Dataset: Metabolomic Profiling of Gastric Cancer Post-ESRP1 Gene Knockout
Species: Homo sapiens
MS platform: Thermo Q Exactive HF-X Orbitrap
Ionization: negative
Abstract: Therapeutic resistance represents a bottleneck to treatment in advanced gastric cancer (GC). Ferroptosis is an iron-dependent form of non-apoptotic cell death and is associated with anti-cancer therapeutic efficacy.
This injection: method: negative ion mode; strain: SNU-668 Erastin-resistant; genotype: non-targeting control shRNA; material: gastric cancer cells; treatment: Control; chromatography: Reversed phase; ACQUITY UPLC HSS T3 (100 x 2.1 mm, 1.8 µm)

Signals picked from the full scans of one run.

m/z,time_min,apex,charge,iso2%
337.7962,7.22,3.1e5,-,-
363.8069,7.22,2.9e5,-,-
293.8227,7.23,2.3e6,-,-
204.9240,7.23,2.1e6,-,-
210.8418,7.23,1.8e6,-,-
235.8638,7.23,1.5e6,-,-
154.8798,7.23,1.2e6,-,-
136.8765,7.23,8.7e5,-,-
394.7737,7.23,8.2e5,-,-
380.7969,7.23,8.1e5,-,-
278.8568,7.23,7.9e5,-,-
485.6687,7.23,7.6e5,-,-
445.6813,7.23,7.4e5,-,-
351.7810,7.23,6.8e5,-,-
340.8094,7.23,6.5e5,-,-
218.8735,7.23,6.1e5,-,-
410.7475,7.23,5.2e5,-,-
234.8476,7.23,5.1e5,-,-
514.6842,7.23,4.9e5,-,-
373.7460,7.23,4.4e5,-,-
382.7938,7.23,4.0e5,-,-
405.8186,7.23,3.7e5,-,-
335.7990,7.23,3.6e5,-,-
547.6213,7.23,3.4e5,-,-
510.6900,7.23,3.4e5,-,-
605.5793,7.23,2.8e5,-,-
130.9912,7.24,2.9e6,-,-
243.9527,7.24,2.5e6,-,-
266.8037,7.24,2.0e6,-,-
367.7548,7.24,1.0e6,-,-
355.7751,7.24,7.0e5,-,-
179.8916,7.24,6.8e5,-,-
245.8931,7.24,6.6e5,-,-
239.8579,7.24,6.3e5,-,-
528.6612,7.24,6.3e5,-,-
505.6368,7.24,5.2e5,-,-
228.9024,7.24,4.9e5,-,-
559.6009,7.24,4.6e5,-,-
489.6631,7.24,4.4e5,-,-
280.8264,7.24,4.4e5,-,-
